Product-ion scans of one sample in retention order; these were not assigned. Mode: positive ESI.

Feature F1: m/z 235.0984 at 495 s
Peak: 103.0526 / 13.75; Peak: 104.0469 / 5.03; Peak: 104.0625 / 4.50;
Peak: 105.0663 / 8.27; Peak: 114.0355 / 4.14; Peak: 120.0785 / 100.00;
Peak: 130.9195 / 6.52; Peak: 132.9370 / 10.01; Peak: 134.0923 / 6.08;
Peak: 144.0499 / 6.24; Peak: 144.0789 / 4.78; Peak: 158.9285 / 11.02;
Peak: 160.0766 / 4.86; Peak: 162.0880 / 7.58; Peak: 166.9449 / 16.42;
Peak: 168.9299 / 7.18; Peak: 172.0739 / 4.34; Peak: 174.9097 / 5.51;
Peak: 177.9363 / 5.31; Peak: 184.9520 / 18.36; Peak: 186.9286 / 4.94;
Peak: 189.0997 / 4.54; Peak: 194.9388 / 8.43; Peak: 198.9584 / 5.27;
Peak: 202.0217 / 4.70; Peak: 202.9666 / 5.11; Peak: 207.1142 / 12.16;
Peak: 218.8656 / 5.07

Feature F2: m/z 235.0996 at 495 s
Peak: 101.0628 / 6.84; Peak: 103.0507 / 11.76; Peak: 109.1029 / 5.63;
Peak: 113.0356 / 5.47; Peak: 117.0559 / 5.30; Peak: 120.0788 / 100.00;
Peak: 121.0805 / 14.82; Peak: 130.9239 / 18.04; Peak: 131.0457 / 5.74;
Peak: 136.0554 / 4.92; Peak: 144.0790 / 10.77; Peak: 146.0569 / 9.78;
Peak: 148.9334 / 6.12; Peak: 158.9251 / 12.14; Peak: 166.9442 / 29.81;
Peak: 167.9422 / 7.49; Peak: 168.9613 / 5.52; Peak: 176.9329 / 15.53;
Peak: 180.9230 / 16.74; Peak: 181.9164 / 5.14; Peak: 186.9324 / 5.91;
Peak: 193.0506 / 5.69; Peak: 194.9422 / 14.38; Peak: 202.9650 / 8.09;
Peak: 203.9345 / 6.95; Peak: 208.8690 / 5.36; Peak: 212.9501 / 12.35;
Peak: 218.1429 / 6.12

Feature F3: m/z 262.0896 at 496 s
Peak: 108.0513 / 1.91; Peak: 119.0344 / 1.99; Peak: 130.0626 / 4.27;
Peak: 136.0608 / 10.66; Peak: 141.1022 / 2.36; Peak: 146.0592 / 1.78;
Peak: 155.1310 / 1.72; Peak: 169.1324 / 3.38; Peak: 175.0899 / 3.25;
Peak: 190.0568 / 2.56; Peak: 197.1260 / 6.19; Peak: 202.9195 / 2.34;
Peak: 203.0766 / 2.52; Peak: 204.0820 / 2.30; Peak: 207.0889 / 2.34;
Peak: 216.0603 / 3.95; Peak: 217.0740 / 100.00; Peak: 218.0770 / 21.88;
Peak: 219.0888 / 31.48; Peak: 220.0888 / 7.40; Peak: 221.0936 / 1.93;
Peak: 234.1003 / 2.21; Peak: 235.0834 / 12.02; Peak: 236.0796 / 2.22;
Peak: 238.9567 / 1.87; Peak: 242.1043 / 2.12; Peak: 244.0847 / 4.92;
Peak: 245.0694 / 4.33

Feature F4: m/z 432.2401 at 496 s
Peak: 125.0646 / 6.82; Peak: 136.0606 / 23.57; Peak: 137.0678 / 100.00;
Peak: 138.0704 / 19.17; Peak: 144.0419 / 8.31; Peak: 147.0460 / 8.25;
Peak: 161.0703 / 6.45; Peak: 168.9621 / 6.20; Peak: 170.9912 / 7.51;
Peak: 182.1267 / 52.25; Peak: 183.1339 / 15.58; Peak: 192.9469 / 6.33;
Peak: 216.0715 / 7.94; Peak: 221.1637 / 17.55; Peak: 222.1682 / 8.12;
Peak: 249.1609 / 33.13; Peak: 252.9382 / 7.14; Peak: 256.0695 / 7.32;
Peak: 261.1090 / 6.64; Peak: 276.9950 / 6.57; Peak: 298.9650 / 6.33;
Peak: 318.1219 / 8.87; Peak: 327.1400 / 11.79; Peak: 338.9147 / 9.31;
Peak: 377.6870 / 7.69; Peak: 387.1906 / 18.18; Peak: 388.1948 / 9.92;
Peak: 430.3329 / 42.19

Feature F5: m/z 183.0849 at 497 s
Peak: 99.9477 / 6.09; Peak: 106.9937 / 9.28; Peak: 110.9719 / 5.20;
Peak: 112.9604 / 6.83; Peak: 115.0530 / 100.00; Peak: 119.0455 / 5.64;
Peak: 121.0646 / 15.81; Peak: 128.9498 / 5.87; Peak: 129.0580 / 5.72;
Peak: 133.0135 / 7.43; Peak: 136.0828 / 5.94; Peak: 138.0138 / 6.76;
Peak: 140.0474 / 7.73; Peak: 142.0637 / 45.01; Peak: 143.0650 / 14.41;
Peak: 146.0544 / 7.28; Peak: 149.0438 / 10.03; Peak: 153.1324 / 6.83;
Peak: 154.0636 / 9.21; Peak: 156.0789 / 7.65; Peak: 158.9759 / 10.62;
Peak: 166.0650 / 7.13; Peak: 167.0631 / 14.03; Peak: 168.0639 / 44.50;
Peak: 169.0365 / 5.79; Peak: 169.0791 / 7.35; Peak: 181.0759 / 6.46

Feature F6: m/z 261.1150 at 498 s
Peak: 98.0619 / 15.27; Peak: 107.0470 / 100.00; Peak: 108.0507 / 11.18;
Peak: 113.0676 / 21.68; Peak: 119.0496 / 8.29; Peak: 125.0695 / 7.52;
Peak: 127.0846 / 9.34; Peak: 130.0623 / 23.06; Peak: 136.0723 / 39.77;
Peak: 137.0762 / 10.62; Peak: 146.0541 / 10.06; Peak: 147.0395 / 17.15;
Peak: 153.0663 / 18.69; Peak: 154.0703 / 36.28; Peak: 155.0779 / 31.13;
Peak: 157.0775 / 9.52; Peak: 158.0596 / 8.40; Peak: 188.1058 / 16.81;
Peak: 203.0787 / 9.34; Peak: 214.1005 / 7.19; Peak: 217.0762 / 79.10;
Peak: 218.0829 / 11.34; Peak: 219.0926 / 25.66; Peak: 226.9032 / 7.19;
Peak: 233.1282 / 12.45; Peak: 235.0888 / 14.55; Peak: 245.0889 / 11.61;
Peak: 259.1346 / 9.34

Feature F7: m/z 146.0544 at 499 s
Peak: 97.9862 / 46.45; Peak: 104.0452 / 47.34; Peak: 114.9387 / 42.41;
Peak: 118.0610 / 100.00; Peak: 119.0952 / 29.93; Peak: 128.0471 / 81.28;
Peak: 129.0446 / 36.63

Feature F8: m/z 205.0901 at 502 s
Peak: 100.9426 / 5.77; Peak: 102.0470 / 7.04; Peak: 103.0528 / 22.19;
Peak: 103.8513 / 4.71; Peak: 104.0536 / 4.45; Peak: 107.0478 / 4.24;
Peak: 114.0404 / 12.61; Peak: 115.0118 / 6.46; Peak: 117.0637 / 4.82;
Peak: 117.9919 / 5.88; Peak: 120.0781 / 100.00; Peak: 120.1579 / 4.61;
Peak: 121.0802 / 19.97; Peak: 130.0659 / 8.15; Peak: 131.0399 / 4.50;
Peak: 132.0769 / 11.87; Peak: 133.0867 / 9.27; Peak: 135.0538 / 4.71;
Peak: 136.0599 / 6.83; Peak: 137.0688 / 9.11; Peak: 155.0783 / 4.08;
Peak: 165.0237 / 6.99; Peak: 177.0267 / 4.40; Peak: 182.0831 / 10.96;
Peak: 183.0937 / 13.13; Peak: 186.0610 / 5.24; Peak: 188.9566 / 4.24;
Peak: 195.0895 / 5.30

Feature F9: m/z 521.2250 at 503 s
Peak: 107.0478 / 8.37; Peak: 135.9735 / 1.28; Peak: 136.0743 / 13.24;
Peak: 137.0720 / 2.27; Peak: 139.0754 / 1.31; Peak: 146.0649 / 1.50;
Peak: 147.0448 / 1.23; Peak: 154.0694 / 3.94; Peak: 155.0817 / 8.14;
Peak: 158.0700 / 1.51; Peak: 163.1206 / 1.26; Peak: 164.1051 / 1.30;
Peak: 203.0817 / 1.73; Peak: 217.1021 / 1.28; Peak: 233.1297 / 5.94;
Peak: 237.1111 / 1.23; Peak: 247.1002 / 1.28; Peak: 259.0715 / 1.41;
Peak: 261.1207 / 100.00; Peak: 262.1242 / 19.25; Peak: 263.1236 / 2.58;
Peak: 317.0736 / 1.62; Peak: 333.0485 / 1.89; Peak: 393.0242 / 1.49;
Peak: 440.2102 / 1.26; Peak: 449.0044 / 1.25; Peak: 465.0589 / 2.07;
Peak: 474.2852 / 1.96

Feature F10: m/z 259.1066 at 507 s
Peak: 99.0600 / 15.80; Peak: 113.9486 / 9.89; Peak: 121.0268 / 7.04;
Peak: 122.0567 / 7.90; Peak: 125.0674 / 9.39; Peak: 129.0413 / 7.19;
Peak: 136.0591 / 10.18; Peak: 145.0508 / 13.10; Peak: 151.1198 / 31.52;
Peak: 154.0193 / 11.46; Peak: 154.0703 / 12.52; Peak: 154.1234 / 9.25;
Peak: 165.1087 / 6.83; Peak: 169.0186 / 6.98; Peak: 169.1370 / 12.38;
Peak: 176.9745 / 7.19; Peak: 179.1093 / 18.65; Peak: 183.0435 / 8.54;
Peak: 187.0428 / 12.46; Peak: 197.1270 / 100.00; Peak: 198.1300 / 27.32;
Peak: 200.0710 / 10.18; Peak: 210.0405 / 7.62; Peak: 235.0763 / 21.64;
Peak: 238.0623 / 7.04; Peak: 253.0849 / 24.91; Peak: 253.1397 / 8.69;
Peak: 254.0908 / 8.47

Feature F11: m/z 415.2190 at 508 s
Peak: 136.0574 / 5.42; Peak: 145.0721 / 1.79; Peak: 152.1385 / 1.74;
Peak: 165.0303 / 2.02; Peak: 169.1379 / 2.61; Peak: 176.0001 / 1.69;
Peak: 176.1132 / 1.58; Peak: 188.0642 / 2.38; Peak: 197.1245 / 11.23;
Peak: 198.1281 / 1.65; Peak: 201.1564 / 1.63; Peak: 209.1317 / 2.27;
Peak: 218.0787 / 1.62; Peak: 219.1083 / 100.00; Peak: 220.1125 / 8.48;
Peak: 221.0387 / 2.38; Peak: 221.0800 / 2.10; Peak: 221.1072 / 2.13;
Peak: 228.9926 / 1.63; Peak: 237.1190 / 10.28; Peak: 238.1251 / 2.08;
Peak: 238.9880 / 1.58; Peak: 258.0055 / 1.60; Peak: 260.0644 / 1.71;
Peak: 264.0640 / 1.66; Peak: 289.1043 / 1.86; Peak: 317.1002 / 2.28;
Peak: 352.1502 / 1.66

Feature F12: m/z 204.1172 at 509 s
Peak: 103.0511 / 9.47; Peak: 116.9518 / 6.75; Peak: 119.0344 / 5.28;
Peak: 121.0739 / 10.57; Peak: 130.0686 / 18.27; Peak: 130.9190 / 5.94;
Peak: 136.0589 / 100.00; Peak: 137.0406 / 7.56; Peak: 148.0610 / 13.21;
Peak: 164.9487 / 5.94; Peak: 167.1009 / 7.04; Peak: 175.0661 / 4.99;
Peak: 175.1111 / 6.97; Peak: 177.1009 / 7.70; Peak: 179.1149 / 4.92;
Peak: 183.9046 / 4.99; Peak: 184.0572 / 5.58; Peak: 186.0475 / 5.72;
Peak: 190.0720 / 6.46; Peak: 202.0893 / 8.00

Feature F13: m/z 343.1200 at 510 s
Peak: 109.0827 / 16.23; Peak: 130.0615 / 19.93; Peak: 136.0602 / 40.82;
Peak: 167.0591 / 11.58; Peak: 168.0798 / 13.01; Peak: 172.0852 / 12.41;
Peak: 178.0935 / 11.82; Peak: 181.0749 / 14.80; Peak: 182.0873 / 10.86;
Peak: 185.0699 / 13.37; Peak: 191.1103 / 10.38; Peak: 195.9868 / 11.58;
Peak: 210.0891 / 12.53; Peak: 213.0634 / 100.00; Peak: 214.0667 / 13.13;
Peak: 215.0591 / 12.77; Peak: 224.0426 / 15.87; Peak: 237.2184 / 11.46;
Peak: 244.0837 / 14.20; Peak: 252.9953 / 11.10; Peak: 269.0519 / 41.54;
Peak: 278.8853 / 10.62; Peak: 285.0526 / 12.17; Peak: 296.1093 / 16.83;
Peak: 320.1299 / 11.94; Peak: 325.1152 / 52.99; Peak: 326.1214 / 14.44;
Peak: 341.1390 / 17.07

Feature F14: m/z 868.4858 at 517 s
Peak: 114.0881 / 66.32; Peak: 116.0757 / 52.63; Peak: 129.0517 / 94.73;
Peak: 144.1349 / 46.85; Peak: 147.0648 / 58.42; Peak: 157.0574 / 48.96;
Peak: 157.0883 / 50.52; Peak: 175.0328 / 43.69; Peak: 245.1156 / 43.69;
Peak: 306.0295 / 46.33; Peak: 327.1111 / 44.73; Peak: 339.2150 / 45.81;
Peak: 404.9028 / 51.59; Peak: 415.2295 / 41.58; Peak: 415.8776 / 49.48;
Peak: 450.8065 / 47.37; Peak: 475.4686 / 47.37; Peak: 493.1453 / 46.33;
Peak: 509.8597 / 50.52; Peak: 517.4301 / 46.33; Peak: 586.5010 / 42.10;
Peak: 593.4689 / 49.48; Peak: 626.9520 / 48.44; Peak: 634.8369 / 49.48;
Peak: 644.0219 / 64.76; Peak: 656.2081 / 54.75; Peak: 722.4337 / 54.23;
Peak: 866.4855 / 100.00

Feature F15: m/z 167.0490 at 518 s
Peak: 95.0324 / 6.85; Peak: 99.9270 / 5.15; Peak: 104.0552 / 4.43;
Peak: 104.9822 / 5.40; Peak: 108.0614 / 4.18; Peak: 111.0784 / 9.83;
Peak: 115.0016 / 12.73; Peak: 115.9539 / 7.28; Peak: 120.9716 / 5.64;
Peak: 128.9476 / 5.88; Peak: 133.0111 / 100.00; Peak: 133.9553 / 4.43;
Peak: 134.0107 / 18.74; Peak: 139.1189 / 8.73; Peak: 149.0432 / 10.85;
Peak: 149.1021 / 8.80; Peak: 150.0392 / 6.98; Peak: 151.0233 / 91.46;
Peak: 152.0249 / 11.16; Peak: 153.0177 / 9.70; Peak: 164.0701 / 5.58

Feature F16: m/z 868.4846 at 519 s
Peak: 147.0647 / 85.95; Peak: 181.1327 / 64.90; Peak: 201.1280 / 55.54;
Peak: 211.1434 / 100.00; Peak: 234.1342 / 63.14; Peak: 245.1180 / 64.32;
Peak: 298.1518 / 74.26; Peak: 314.0229 / 53.21; Peak: 317.0737 / 88.31;
Peak: 326.1814 / 63.75; Peak: 349.0806 / 50.27; Peak: 399.9843 / 59.05;
Peak: 405.0160 / 77.16; Peak: 414.3195 / 53.21; Peak: 449.4675 / 57.30;
Peak: 484.1082 / 52.64; Peak: 506.1658 / 50.27; Peak: 528.1535 / 50.88;
Peak: 614.4661 / 55.54; Peak: 637.8975 / 52.64; Peak: 640.1599 / 50.27;
Peak: 644.0132 / 66.66; Peak: 652.0873 / 57.87; Peak: 656.0896 / 60.81;
Peak: 764.9756 / 64.90; Peak: 850.4954 / 58.48; Peak: 866.4155 / 52.03;
Peak: 866.4873 / 84.19

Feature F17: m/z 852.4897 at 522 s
Peak: 850.4980 / 100.00

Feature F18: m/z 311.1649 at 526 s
Peak: 146.0589 / 6.55; Peak: 148.9863 / 8.22; Peak: 154.0710 / 6.17;
Peak: 178.0782 / 6.68; Peak: 180.1073 / 6.75; Peak: 182.0790 / 12.59;
Peak: 187.0937 / 6.42; Peak: 189.0021 / 6.17; Peak: 191.1024 / 6.04;
Peak: 195.0880 / 12.65; Peak: 205.9793 / 6.10; Peak: 218.0642 / 6.23;
Peak: 224.9511 / 11.50; Peak: 226.0119 / 7.39; Peak: 226.9427 / 8.09;
Peak: 236.9262 / 8.03; Peak: 240.9724 / 9.31; Peak: 243.7704 / 6.62;
Peak: 263.9068 / 7.19; Peak: 265.1658 / 17.48; Peak: 272.0732 / 8.22;
Peak: 276.0082 / 6.62; Peak: 276.0378 / 6.23; Peak: 282.0789 / 6.49;
Peak: 285.0995 / 13.17; Peak: 292.0928 / 6.29; Peak: 293.1634 / 100.00;
Peak: 294.1667 / 15.22

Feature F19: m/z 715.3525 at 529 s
Peak: 136.0600 / 1.61; Peak: 211.1404 / 2.09; Peak: 249.0869 / 2.93;
Peak: 267.0981 / 2.47; Peak: 285.1094 / 3.11; Peak: 295.0955 / 70.75;
Peak: 296.1008 / 7.95; Peak: 299.0457 / 1.42; Peak: 303.1192 / 4.22;
Peak: 313.1061 / 100.00; Peak: 314.1084 / 15.12; Peak: 315.0997 / 2.47;
Peak: 317.0533 / 1.78; Peak: 331.0699 / 1.96; Peak: 331.1173 / 96.39;
Peak: 332.1206 / 17.25; Peak: 333.1224 / 3.19; Peak: 477.2347 / 3.66;
Peak: 478.2430 / 1.42; Peak: 495.2495 / 2.56; Peak: 501.2157 / 3.70;
Peak: 502.2295 / 2.54; Peak: 503.2119 / 7.29; Peak: 504.2184 / 2.71;
Peak: 505.2338 / 20.36; Peak: 506.2384 / 5.04; Peak: 523.2389 / 4.99;
Peak: 524.2479 / 2.34

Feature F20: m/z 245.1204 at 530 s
Peak: 98.0610 / 4.90; Peak: 99.0589 / 3.99; Peak: 100.0145 / 3.92;
Peak: 103.0524 / 17.47; Peak: 120.0788 / 51.12; Peak: 121.0849 / 7.51;
Peak: 126.0764 / 3.88; Peak: 130.0680 / 6.06; Peak: 131.0600 / 5.12;
Peak: 153.0614 / 10.60; Peak: 154.0718 / 100.00; Peak: 154.1682 / 4.28;
Peak: 155.0728 / 25.49; Peak: 160.0632 / 3.96; Peak: 160.1121 / 23.28;
Peak: 161.1124 / 4.50; Peak: 165.9102 / 3.99; Peak: 167.0661 / 4.28;
Peak: 171.0974 / 7.34; Peak: 172.1102 / 27.56; Peak: 187.1197 / 12.27;
Peak: 188.1208 / 6.35; Peak: 202.0886 / 4.17; Peak: 215.1192 / 7.41;
Peak: 216.1208 / 4.32; Peak: 217.1271 / 4.76; Peak: 218.1319 / 4.21;
Peak: 229.1420 / 4.28

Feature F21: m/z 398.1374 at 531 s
Peak: 130.0623 / 2.12; Peak: 134.0413 / 2.53; Peak: 136.0600 / 20.86;
Peak: 137.0629 / 2.35; Peak: 154.0690 / 4.15; Peak: 165.0216 / 5.41;
Peak: 182.0470 / 100.00; Peak: 183.0513 / 7.29; Peak: 184.0453 / 5.32;
Peak: 189.0387 / 6.14; Peak: 194.0515 / 2.39; Peak: 194.1087 / 2.08;
Peak: 205.0529 / 2.90; Peak: 211.1428 / 7.28; Peak: 224.0570 / 1.70;
Peak: 231.0648 / 4.38; Peak: 239.1174 / 2.74; Peak: 248.0951 / 15.61;
Peak: 249.0981 / 3.42; Peak: 253.9963 / 10.08; Peak: 257.0517 / 1.94;
Peak: 266.1051 / 89.26; Peak: 267.0238 / 1.87; Peak: 267.1044 / 8.78;
Peak: 268.1018 / 5.76; Peak: 281.0286 / 2.44; Peak: 285.1062 / 3.58;
Peak: 314.0917 / 2.57

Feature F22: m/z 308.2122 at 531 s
Peak: 107.0468 / 14.05; Peak: 120.0792 / 16.98; Peak: 122.0586 / 10.19;
Peak: 132.0816 / 4.49; Peak: 136.0620 / 23.75; Peak: 137.0693 / 3.72;
Peak: 147.9919 / 3.60; Peak: 164.0675 / 3.36; Peak: 167.0778 / 3.89;
Peak: 176.9655 / 3.33; Peak: 177.1038 / 3.78; Peak: 179.1280 / 8.47;
Peak: 190.0819 / 3.45; Peak: 190.1181 / 3.42; Peak: 193.1412 / 4.58;
Peak: 211.1355 / 3.95; Peak: 234.9198 / 4.49; Peak: 235.0199 / 4.43;
Peak: 240.9446 / 5.89; Peak: 252.9288 / 13.35; Peak: 253.9326 / 3.86;
Peak: 258.9680 / 3.51; Peak: 262.2137 / 15.85; Peak: 263.2161 / 6.39;
Peak: 290.0819 / 4.22; Peak: 290.2090 / 100.00; Peak: 291.2130 / 18.37;
Peak: 306.1359 / 4.87

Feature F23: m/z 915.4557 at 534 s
Peak: 211.1426 / 2.26; Peak: 285.0669 / 9.32; Peak: 286.0698 / 1.59;
Peak: 287.0609 / 2.98; Peak: 303.0749 / 11.27; Peak: 304.0838 / 2.09;
Peak: 305.0721 / 3.18; Peak: 321.0883 / 25.37; Peak: 322.0899 / 2.26;
Peak: 323.0845 / 7.56; Peak: 339.0998 / 6.09; Peak: 459.2241 / 8.12;
Peak: 460.2345 / 2.37; Peak: 477.2365 / 20.69; Peak: 478.2368 / 4.59;
Peak: 491.2135 / 1.38; Peak: 495.2032 / 35.06; Peak: 496.2077 / 8.22;
Peak: 497.1971 / 12.33; Peak: 498.2058 / 2.08; Peak: 513.2137 / 100.00;
Peak: 514.1652 / 1.66; Peak: 514.2155 / 22.67; Peak: 515.2132 / 28.56;
Peak: 516.2173 / 3.60; Peak: 531.2289 / 2.14; Peak: 533.2266 / 1.52;
Peak: 705.3440 / 2.53

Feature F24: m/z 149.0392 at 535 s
Peak: 102.9527 / 7.84; Peak: 103.0500 / 10.52; Peak: 105.9788 / 6.27;
Peak: 106.9976 / 6.64; Peak: 115.0025 / 34.13; Peak: 115.0224 / 7.84;
Peak: 122.9874 / 7.84; Peak: 133.0096 / 100.00; Peak: 134.0135 / 23.16;
Peak: 134.9790 / 6.92; Peak: 135.0130 / 14.86

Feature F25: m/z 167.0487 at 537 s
Peak: 97.9995 / 2.37; Peak: 107.0465 / 3.36; Peak: 112.0789 / 3.05;
Peak: 114.9511 / 4.63; Peak: 114.9991 / 19.58; Peak: 115.0215 / 3.84;
Peak: 123.0726 / 3.09; Peak: 132.0423 / 3.91; Peak: 132.9740 / 2.91;
Peak: 133.0099 / 72.56; Peak: 133.0742 / 3.19; Peak: 134.0128 / 12.41;
Peak: 135.0085 / 3.09; Peak: 137.1018 / 3.56; Peak: 147.0457 / 2.47;
Peak: 149.0424 / 15.98; Peak: 150.0490 / 2.85; Peak: 151.0209 / 100.00;
Peak: 152.0221 / 26.46; Peak: 152.8860 / 3.22; Peak: 153.0080 / 3.43;
Peak: 153.0244 / 6.62; Peak: 167.0506 / 11.07

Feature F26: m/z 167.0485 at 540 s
Peak: 103.0522 / 2.04; Peak: 108.0413 / 2.18; Peak: 114.9524 / 2.62;
Peak: 115.0012 / 16.42; Peak: 115.9991 / 2.26; Peak: 118.0688 / 2.11;
Peak: 119.0457 / 1.75; Peak: 120.0740 / 1.77; Peak: 125.0544 / 2.09;
Peak: 130.0670 / 1.99; Peak: 130.9805 / 1.91; Peak: 133.0109 / 58.54;
Peak: 134.0121 / 9.50; Peak: 135.0077 / 4.61; Peak: 136.9550 / 1.67;
Peak: 139.1251 / 2.38; Peak: 147.0414 / 1.94; Peak: 149.0433 / 8.75;
Peak: 150.0569 / 2.52; Peak: 150.9421 / 2.04; Peak: 151.0222 / 100.00;
Peak: 152.0248 / 17.04; Peak: 153.0189 / 6.88; Peak: 153.0468 / 2.64;
Peak: 156.9975 / 2.45; Peak: 160.9511 / 2.62; Peak: 167.0524 / 4.05

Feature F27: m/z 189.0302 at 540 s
Peak: 115.0009 / 13.09; Peak: 115.0542 / 3.55; Peak: 117.0685 / 5.78;
Peak: 117.9501 / 3.65; Peak: 118.9477 / 5.89; Peak: 120.9737 / 5.22;
Peak: 124.0610 / 5.99; Peak: 128.0194 / 5.22; Peak: 128.9358 / 4.67;
Peak: 129.0531 / 5.02; Peak: 131.0693 / 4.21; Peak: 133.0112 / 76.95;
Peak: 134.0157 / 8.98; Peak: 143.0602 / 3.75; Peak: 148.0487 / 4.82;
Peak: 149.0395 / 25.37; Peak: 150.0459 / 5.12; Peak: 151.0223 / 100.00;
Peak: 152.0251 / 5.73; Peak: 152.1104 / 4.06; Peak: 154.0188 / 3.70;
Peak: 158.9309 / 3.60; Peak: 163.9100 / 5.28; Peak: 167.0551 / 14.10;
Peak: 169.0319 / 82.57; Peak: 170.0363 / 7.97; Peak: 176.0403 / 5.63;
Peak: 184.9138 / 3.65

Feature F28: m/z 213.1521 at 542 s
Peak: 97.0293 / 5.54; Peak: 98.0552 / 6.42; Peak: 100.0753 / 8.94;
Peak: 111.0923 / 4.41; Peak: 113.0364 / 11.13; Peak: 114.0853 / 12.68;
Peak: 126.0363 / 4.24; Peak: 130.0607 / 11.29; Peak: 131.9716 / 3.90;
Peak: 133.0138 / 5.00; Peak: 135.0205 / 4.62; Peak: 138.1246 / 4.32;
Peak: 139.0555 / 4.87; Peak: 140.0657 / 4.24; Peak: 140.1419 / 100.00;
Peak: 141.1442 / 11.58; Peak: 142.1484 / 4.24; Peak: 154.0672 / 5.08;
Peak: 165.1323 / 4.07; Peak: 167.0621 / 4.74; Peak: 168.1381 / 13.22;
Peak: 169.1351 / 7.31; Peak: 172.9683 / 4.07; Peak: 183.1461 / 5.83;
Peak: 185.0652 / 6.84; Peak: 185.1623 / 14.36; Peak: 193.0733 / 4.11;
Peak: 211.1477 / 11.21

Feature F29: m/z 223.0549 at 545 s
Peak: 99.9471 / 6.50; Peak: 105.0321 / 8.97; Peak: 119.0217 / 6.44;
Peak: 121.0700 / 8.18; Peak: 122.0814 / 11.61; Peak: 123.0911 / 7.76;
Peak: 133.0128 / 7.52; Peak: 136.1189 / 5.96; Peak: 150.0264 / 8.00;
Peak: 152.0936 / 5.78; Peak: 155.0425 / 6.26; Peak: 165.1373 / 12.70;
Peak: 177.1380 / 12.04; Peak: 178.0160 / 8.54; Peak: 179.0264 / 6.56;
Peak: 183.1128 / 8.18; Peak: 188.9859 / 6.44; Peak: 190.0266 / 11.31;
Peak: 190.9602 / 6.98; Peak: 190.9972 / 70.36; Peak: 191.9962 / 27.98;
Peak: 204.1043 / 5.83; Peak: 205.0923 / 6.08; Peak: 207.0295 / 100.00;
Peak: 207.1443 / 11.37; Peak: 208.0321 / 14.26; Peak: 209.0109 / 72.46;
Peak: 210.0032 / 10.47

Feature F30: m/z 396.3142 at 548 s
Peak: 98.0951 / 100.00; Peak: 124.9889 / 14.86; Peak: 130.0664 / 26.47;
Peak: 131.0880 / 13.77; Peak: 136.0586 / 18.11; Peak: 150.1264 / 22.29;
Peak: 159.1164 / 19.34; Peak: 166.1147 / 14.24; Peak: 166.1639 / 30.04;
Peak: 170.0723 / 14.55; Peak: 177.1322 / 16.41; Peak: 178.0878 / 14.86;
Peak: 192.0571 / 14.86; Peak: 205.0719 / 13.93; Peak: 209.0787 / 15.02;
Peak: 211.1365 / 21.52; Peak: 231.1485 / 15.48; Peak: 238.9857 / 14.08;
Peak: 250.0473 / 20.13; Peak: 251.0755 / 19.34; Peak: 259.1443 / 26.47;
Peak: 263.0713 / 26.32; Peak: 264.9817 / 14.24; Peak: 271.0502 / 16.71;
Peak: 300.0680 / 18.11; Peak: 335.0782 / 14.71; Peak: 384.3200 / 14.71;
Peak: 394.3055 / 24.76

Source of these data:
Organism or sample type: Pseudoalteromonas sp. with Staphylococcus aureus
Acquired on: maXis
Run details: extract: ethyl acetate; treatment: co-culture with Staphylococcus aureus; strain: CO325X; medium: M1 agar
Project: Pseudoalteromonas sp. genome mining.
